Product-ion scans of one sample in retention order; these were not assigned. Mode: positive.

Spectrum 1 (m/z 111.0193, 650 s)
mz,intensity
111.0223,85
109.0160,335
107.0111,133
106.0162,112
100.9963,94
100.0094,257
99.0104,112
98.0061,103
97.0086,480
88.0032,999
79.9986,97
78.9989,220

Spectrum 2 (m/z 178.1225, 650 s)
mz,intensity
178.1237,999
162.0795,145
153.9294,71
135.9146,63
134.9725,79
120.9681,138
119.0496,138

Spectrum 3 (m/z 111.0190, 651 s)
mz,intensity
109.0183,334
101.0123,92
100.0105,374
97.9978,62
97.0087,766
92.0022,110
88.9991,555
88.0211,180
88.0032,999
84.9941,216
83.9971,269
78.9986,334

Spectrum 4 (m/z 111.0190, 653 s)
mz,intensity
111.0166,503
100.0093,306
98.0050,469
97.0089,999
88.0019,918
83.9961,170
79.9969,197
79.0446,75
79.0000,482

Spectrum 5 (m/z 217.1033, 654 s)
mz,intensity
217.1052,999
176.9637,119
153.9296,38
151.9383,96
135.9241,82
90.9766,40

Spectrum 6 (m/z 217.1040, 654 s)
mz,intensity
217.1046,999
214.1413,87
181.1258,61
177.1214,84
151.9417,61
150.0900,77
140.0034,58
139.9202,45
135.9252,218
133.9090,42

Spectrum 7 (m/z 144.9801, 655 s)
mz,intensity
144.9826,999
133.9591,180
132.9652,143
132.1572,55
131.9610,244
129.9709,110
121.9647,778
116.9556,143
114.9543,152
100.0479,92

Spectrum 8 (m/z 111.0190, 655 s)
mz,intensity
109.0177,508
106.0153,382
101.0095,328
100.0111,715
99.0915,98
98.0071,355
97.0085,999
94.9972,87
93.0034,186
91.0015,377
89.0010,164
88.0043,840
83.9968,273
78.9986,584

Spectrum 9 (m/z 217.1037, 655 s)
mz,intensity
217.1034,999
195.0030,42
176.9556,56
151.9336,138
133.9264,207
110.1032,45

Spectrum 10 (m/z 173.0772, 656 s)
mz,intensity
173.0781,999
156.9287,100
153.0220,132
140.9762,169
133.9268,470

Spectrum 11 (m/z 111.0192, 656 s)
mz,intensity
109.0180,266
106.0146,152
105.0097,195
101.1019,209
101.0759,157
101.0097,457
100.0140,304
98.0001,214
97.0085,528
92.9966,157
91.0085,176
88.0031,913
81.9357,138
78.9986,999

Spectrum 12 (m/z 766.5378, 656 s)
mz,intensity
766.5441,618
764.5474,66
629.5486,65
628.5399,66
627.5283,263
626.5250,251
626.4337,52
625.5157,556
603.5376,87
341.2977,64
185.0757,86
184.0716,999
173.1309,66
164.0071,94

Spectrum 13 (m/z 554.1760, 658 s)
mz,intensity
373.0960,201
372.1039,284
371.0983,999
356.0698,216
355.0685,666
299.0601,334
297.0795,184
285.0083,198
281.0506,290
266.9978,191
225.0420,498
224.0641,265
223.0616,834
207.0297,207

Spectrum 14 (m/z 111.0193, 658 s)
mz,intensity
109.0166,407
107.0105,93
106.0122,60
101.0094,88
100.0111,298
99.0063,86
97.9993,60
97.0081,620
91.0093,75
88.0036,999
83.9970,140
78.9994,114
77.9978,70

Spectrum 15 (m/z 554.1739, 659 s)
mz,intensity
373.0990,186
372.1008,225
371.1016,999
356.0703,157
355.0670,412
299.0611,255
297.0786,135
285.0078,151
281.0526,179
266.9972,165
225.0413,298
224.0665,112
223.0619,530
207.0341,93

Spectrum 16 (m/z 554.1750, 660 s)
mz,intensity
373.0923,172
372.0979,237
371.0999,999
357.0685,128
355.0679,430
299.0596,192
297.0800,107
285.0145,124
281.0523,118
267.0018,200
225.0428,294
224.0607,69
223.0628,617
207.0306,71

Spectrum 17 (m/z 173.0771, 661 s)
mz,intensity
173.0756,999
154.9656,45
151.9403,251
137.9639,96
133.9299,145
130.0594,100
130.0201,65
113.0708,83

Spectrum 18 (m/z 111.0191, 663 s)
mz,intensity
109.0165,771
107.0136,283
106.0129,220
100.0116,818
98.0045,393
97.0071,999
93.0016,433
88.0026,810
83.9941,417
78.9976,338

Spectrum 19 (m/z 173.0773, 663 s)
mz,intensity
173.0767,999
137.9643,49
133.9276,49
130.0527,76
124.9746,65

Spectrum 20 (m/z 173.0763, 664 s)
mz,intensity
173.0759,999
169.9477,46
130.9262,34

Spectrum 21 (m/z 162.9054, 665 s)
mz,intensity
162.9043,999
132.9860,383
122.0703,465
120.9687,397

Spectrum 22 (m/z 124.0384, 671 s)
mz,intensity
124.0380,999
78.0329,23

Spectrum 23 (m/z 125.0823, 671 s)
mz,intensity
125.0807,999
116.9665,130
84.9549,73

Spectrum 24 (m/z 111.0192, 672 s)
mz,intensity
106.0141,290
102.9501,74
101.1000,35
101.0115,122
100.0139,251
98.9641,87
97.9998,97
97.0103,925
92.9982,74
88.0035,999
83.9952,106
80.0608,64
79.8832,55
78.9987,210

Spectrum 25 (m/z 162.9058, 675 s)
mz,intensity
162.9081,260
153.9639,440
147.0781,539
143.9722,300
136.0611,999
134.9559,599
130.9636,400
122.9621,320
116.9690,559
108.0653,679
103.0364,539
84.9554,500

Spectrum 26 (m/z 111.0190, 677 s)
mz,intensity
101.0326,85
101.0123,166
100.0144,497
98.0043,157
97.0055,378
93.0039,149
91.0297,123
89.0029,123
88.0029,999

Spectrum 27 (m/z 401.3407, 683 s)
mz,intensity
401.3407,999
399.2709,40
399.2466,47
383.3344,90
277.7304,40
271.9859,41
247.2379,39
243.1724,84
184.0693,42
177.1273,122
163.1156,41
148.1255,43
147.1166,39
97.0632,47

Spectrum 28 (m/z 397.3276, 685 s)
mz,intensity
397.3284,999
395.3487,55
389.2599,61
380.3068,72
330.3009,76
325.8601,51
313.1693,96
292.9035,65
256.2652,47
186.9874,57
185.0732,45
116.9689,55
90.0734,53
81.0664,49

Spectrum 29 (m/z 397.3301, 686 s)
mz,intensity
397.3293,999
395.2192,119
379.3333,285
379.2699,123
377.3755,106
357.2002,123
341.0747,98
334.8261,94
295.1989,106
256.2772,111
195.1170,153
174.9837,98
153.9911,115
85.0244,106

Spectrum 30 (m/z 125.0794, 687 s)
mz,intensity
125.0796,999
116.9613,129
115.9628,193
113.0156,193
78.0321,215

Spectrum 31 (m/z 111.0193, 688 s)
mz,intensity
109.0167,237
101.0737,91
101.0066,146
100.0119,150
99.0039,95
97.0084,999
93.0004,83
89.0024,118
88.0025,711
87.0026,103
83.9964,99
78.9979,438

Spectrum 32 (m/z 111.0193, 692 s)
mz,intensity
100.0110,314
98.0063,224
97.0083,810
92.9987,210
89.0026,224
88.0031,999
79.0000,196

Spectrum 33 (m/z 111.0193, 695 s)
mz,intensity
109.0192,234
106.0120,402
101.9340,208
100.0118,584
98.0059,169
97.0113,999
88.0234,188
88.0016,603
83.9928,389
79.9963,357
78.9969,234

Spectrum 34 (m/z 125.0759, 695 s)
mz,intensity
116.9681,283
115.9641,999
107.0596,298
106.0270,627
83.0605,477
79.0359,254

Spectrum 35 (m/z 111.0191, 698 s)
mz,intensity
109.0173,176
107.0119,159
101.0949,91
100.0120,726
98.0068,352
97.0073,971
93.0025,193
88.9987,182
88.0020,999
83.9961,159
78.9976,715

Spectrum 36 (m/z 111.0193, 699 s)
mz,intensity
111.0155,204
106.0156,292
104.9496,217
101.0445,116
100.0082,251
99.8820,88
98.0078,279
97.0091,999
88.0035,482
87.9295,82
79.9948,170
78.9978,945

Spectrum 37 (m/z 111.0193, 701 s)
mz,intensity
109.0188,160
106.0130,98
100.0136,564
97.0069,740
91.0077,98
88.0035,999
83.9955,285
79.9955,181
79.0005,336

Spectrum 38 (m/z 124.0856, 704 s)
mz,intensity
124.0856,999
117.9413,31

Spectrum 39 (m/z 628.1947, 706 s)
mz,intensity
445.1216,268
372.0987,363
371.1011,999
359.0227,241
357.0664,177
356.0626,220
355.0672,663
299.0603,249
297.0804,349
285.0026,186
281.0497,203
266.9985,224
223.0642,773
207.0309,175

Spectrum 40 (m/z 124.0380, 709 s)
mz,intensity
124.0859,999
124.0379,902
123.9665,40
123.0894,168
123.0536,411

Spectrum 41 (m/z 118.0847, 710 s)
mz,intensity
118.0854,999
114.9582,70

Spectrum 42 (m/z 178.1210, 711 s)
mz,intensity
178.1237,999
138.1108,106
135.9267,83
120.0530,79
119.0525,118

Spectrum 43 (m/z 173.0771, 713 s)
mz,intensity
173.0779,999
164.9683,134
87.0425,69

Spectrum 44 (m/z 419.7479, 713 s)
mz,intensity
398.1353,557
363.1650,704
361.1630,901
352.1696,491
345.1297,491
235.0270,557
211.0571,540
185.0077,999
184.0685,819
181.0257,491
168.0086,491
163.0145,606
126.0218,753
124.9987,491

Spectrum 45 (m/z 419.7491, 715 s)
mz,intensity
392.1888,666
361.1551,500
352.6847,545
347.1731,469
337.1721,530
233.9376,469
226.0762,500
211.0175,605
202.0298,454
184.0737,999
181.0218,530
171.1296,454
163.0177,545
153.9904,484

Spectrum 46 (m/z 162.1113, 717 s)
mz,intensity
162.1090,999
128.0676,98
122.0719,105

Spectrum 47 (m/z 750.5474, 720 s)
mz,intensity
750.5474,809
695.4650,310
609.5317,221
606.5557,148
605.5543,236
571.4704,190
484.2850,155
390.2780,198
387.2888,427
362.2740,273
361.2713,759
203.1793,180
184.0719,999
146.9800,591

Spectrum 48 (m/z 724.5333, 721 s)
mz,intensity
724.5358,999
681.4780,171
665.4725,300
664.4737,873
541.4781,245
540.4819,461
390.2729,180
364.2603,216
362.2798,180
361.2762,409
339.2889,283
264.2647,235
184.0720,358
146.9841,399

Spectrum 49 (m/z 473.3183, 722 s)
mz,intensity
473.3202,999
471.3338,330
417.2472,277
415.2363,118
413.2739,110
380.2945,114
361.1946,750
306.1275,196
305.1304,400
256.2594,126
249.0666,526
190.1301,102
179.1322,163
173.0312,114

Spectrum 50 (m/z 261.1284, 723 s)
mz,intensity
261.1302,999
259.2874,131
249.8950,96
229.9709,77
225.0419,92
217.1515,61
190.0931,123

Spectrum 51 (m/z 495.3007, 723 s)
mz,intensity
495.3033,999
492.8021,46
492.7520,60
492.5547,50
464.0046,53
454.6812,69
320.3051,66
258.0074,53
242.0992,53
213.0097,48
184.0681,147
159.0818,76
113.0633,69
87.0444,50

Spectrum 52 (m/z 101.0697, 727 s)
mz,intensity
101.0697,999
80.0005,84

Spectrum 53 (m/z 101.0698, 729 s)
mz,intensity
101.0712,999
100.9849,60
100.9460,86
100.1118,104
100.0731,149
100.0135,89

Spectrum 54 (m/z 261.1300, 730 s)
mz,intensity
261.1305,999
230.8703,73
218.8782,88
161.0944,102

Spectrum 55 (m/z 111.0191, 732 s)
mz,intensity
109.0185,679
106.0136,333
104.8747,602
101.0077,192
100.0118,423
99.9175,346
98.0005,410
91.0086,461
88.0023,999
80.8914,551
79.9966,346

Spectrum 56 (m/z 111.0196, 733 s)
mz,intensity
111.0226,356
109.0137,217
106.0123,565
101.0104,261
100.0110,556
97.9985,321
97.0078,999
92.9997,330
91.0113,556
87.9996,339

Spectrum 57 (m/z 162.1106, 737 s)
mz,intensity
162.1099,999
137.9880,66
127.9762,49
118.0647,43
95.0616,68
85.0309,88

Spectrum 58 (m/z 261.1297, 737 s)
mz,intensity
261.1258,999
237.9703,164
224.9395,65
206.1193,112
204.1098,69
120.0776,121

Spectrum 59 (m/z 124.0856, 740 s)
mz,intensity
124.0858,999
83.0580,57

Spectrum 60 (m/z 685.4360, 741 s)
mz,intensity
685.4360,999
683.4381,41
682.6478,32
666.4451,28
665.4653,49
664.4633,26
553.3372,32
552.3260,59
495.2659,33
439.1934,49
328.0777,73
246.0974,26
184.0706,201
87.0436,63

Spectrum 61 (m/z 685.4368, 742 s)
mz,intensity
685.4345,999
665.4798,38
664.4521,36
553.3267,23
520.5818,22
496.2954,39
496.2711,25
371.0996,39
311.2546,25
251.0403,24
229.1406,31
200.0696,26
184.0730,395
124.9962,36

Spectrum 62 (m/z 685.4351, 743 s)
mz,intensity
685.4385,999
678.1717,36
666.4612,33
665.4629,59
664.4670,26
561.5240,26
552.3301,29
498.2799,29
497.2710,46
440.2027,27
371.1072,26
355.0672,54
223.0661,25
184.0723,199

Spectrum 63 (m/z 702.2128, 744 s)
mz,intensity
446.1196,205
445.1197,615
429.0879,268
372.1020,357
371.1008,999
359.0282,192
356.0696,167
355.0691,519
299.0605,348
297.0818,162
281.0500,173
225.0423,206
223.0616,399
184.0727,276

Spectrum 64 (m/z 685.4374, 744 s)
mz,intensity
685.4359,999
666.4649,30
665.4588,62
664.4689,44
609.4018,41
496.2844,34
440.1955,40
308.9807,33
299.0624,41
255.0506,40
252.0894,30
223.0611,29
185.0743,33
184.0717,200

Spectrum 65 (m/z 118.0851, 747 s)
mz,intensity
118.1198,133
118.0836,999
117.9593,47
116.9684,79

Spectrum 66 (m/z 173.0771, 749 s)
mz,intensity
173.0762,999
144.9595,71
133.9305,141
130.0573,186
109.0915,89

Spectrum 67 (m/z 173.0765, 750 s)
mz,intensity
173.0779,999
130.0576,150
97.0982,72

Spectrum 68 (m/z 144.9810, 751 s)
mz,intensity
133.9557,84
131.9595,999
122.9699,74
121.9650,596

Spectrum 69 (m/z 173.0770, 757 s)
mz,intensity
173.0790,999
155.0884,67
151.9415,109
140.0839,36
130.0470,56

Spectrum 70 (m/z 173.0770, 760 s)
mz,intensity
173.0747,999
133.9272,146
130.0604,167

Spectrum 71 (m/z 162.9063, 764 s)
mz,intensity
163.1172,210
162.9943,88
162.9060,236
162.1097,999

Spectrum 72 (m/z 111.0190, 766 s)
mz,intensity
102.9595,160
98.0089,153
97.0081,366
88.0033,999
83.9967,186

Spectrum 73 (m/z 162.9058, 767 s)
mz,intensity
162.9043,829
146.9712,701
146.0681,467
135.9565,595
117.9736,999

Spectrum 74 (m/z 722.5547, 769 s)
mz,intensity
722.5535,999
720.5894,71
720.5651,56
719.5652,31
719.4830,12
685.4239,31
560.5044,13
548.2067,15
543.5013,11
192.1837,10
186.0749,15
184.0727,262
146.9821,16
117.0943,16

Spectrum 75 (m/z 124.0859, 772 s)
mz,intensity
124.0857,999
83.0602,14

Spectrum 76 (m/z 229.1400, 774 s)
mz,intensity
229.1391,999
211.1223,99
184.8839,89
162.9051,89
158.9510,79
141.9789,84
133.9693,134
131.0578,109
129.9693,158
127.9658,183

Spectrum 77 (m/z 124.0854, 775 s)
mz,intensity
124.0855,999
82.0654,10

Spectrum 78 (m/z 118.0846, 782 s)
mz,intensity
118.0854,999
94.9438,116
93.9446,95

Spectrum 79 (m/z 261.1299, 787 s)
mz,intensity
261.1317,999
259.1563,129
255.8993,129
243.8762,149
219.9872,104
217.0493,129
214.8785,94
206.1162,124
203.1250,129
175.0670,94
154.9797,104
134.9994,104
132.0619,119
121.0662,134

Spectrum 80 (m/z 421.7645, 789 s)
mz,intensity
381.8779,177
337.1603,999
334.1669,172
310.8332,207
210.9860,166
199.1982,177
196.9414,172
188.0124,161
187.0142,166
185.0031,338
184.0720,212
163.0124,212
155.1814,207
125.0015,187

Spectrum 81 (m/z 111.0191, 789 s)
mz,intensity
111.0192,146
109.0188,397
100.8540,37
100.0111,405
99.9528,82
98.0071,90
97.0080,768
92.9999,169
91.0054,141
88.9982,82
88.0040,999
83.9975,208
78.9981,73

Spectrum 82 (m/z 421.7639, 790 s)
mz,intensity
389.2518,604
365.1907,350
363.1872,276
337.1672,999
334.1664,253
268.3162,313
241.0826,298
239.0534,380
184.0757,775
174.9888,663
166.0619,500
140.9851,276
124.9981,283
79.0536,276

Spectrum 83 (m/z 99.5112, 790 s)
mz,intensity
98.0004,257
92.9967,229
92.9436,166
89.0011,222
88.0035,999
84.0884,146

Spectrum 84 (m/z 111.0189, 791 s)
mz,intensity
109.0186,277
101.0116,100
100.0106,448
98.0077,217
97.0079,782
93.0049,77
89.0031,110
88.0037,999
79.0157,114
78.9982,341
78.0030,110

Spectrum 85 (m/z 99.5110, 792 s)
mz,intensity
98.0051,787
97.0093,999
94.0012,317
89.0021,223
88.0017,729
87.9846,341
80.0017,740
78.9834,153

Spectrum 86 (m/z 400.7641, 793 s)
mz,intensity
391.2463,151
390.7544,167
390.2572,335
389.2508,494
381.7494,164
381.2495,230
380.7639,139
380.2434,277
378.7514,166
372.2317,162
371.7390,123
371.2448,346
184.0736,999
167.0161,88

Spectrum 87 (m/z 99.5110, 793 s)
mz,intensity
98.0044,301
97.0059,650
96.0061,143
93.0027,349
89.0006,425
88.0037,999
87.9386,115
87.0046,148
83.9939,182
79.9975,182
78.9986,315

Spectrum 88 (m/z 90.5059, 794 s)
mz,intensity
89.0009,85
88.0033,999
87.0055,85
83.9958,174
79.0753,60
78.9976,460

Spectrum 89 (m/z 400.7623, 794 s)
mz,intensity
390.7521,84
390.2554,267
389.7548,324
389.2536,918
388.2570,73
381.2465,135
380.7545,245
380.2519,276
378.7516,85
372.2453,163
371.7490,228
371.2494,325
184.0733,999
85.0272,69

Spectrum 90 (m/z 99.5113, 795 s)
mz,intensity
98.0015,76
97.0080,837
96.0123,115
92.9471,82
89.0012,171
88.0921,37
88.0030,999
83.9957,216
79.9979,55
78.9984,401
75.9454,33

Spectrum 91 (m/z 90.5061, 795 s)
mz,intensity
89.0010,83
88.0035,999
87.0076,31
83.9951,113
79.9939,73
78.9972,246

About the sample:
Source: Mus musculus
Acquired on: maXis
Sample: health: autism spectrum disorder model
Title: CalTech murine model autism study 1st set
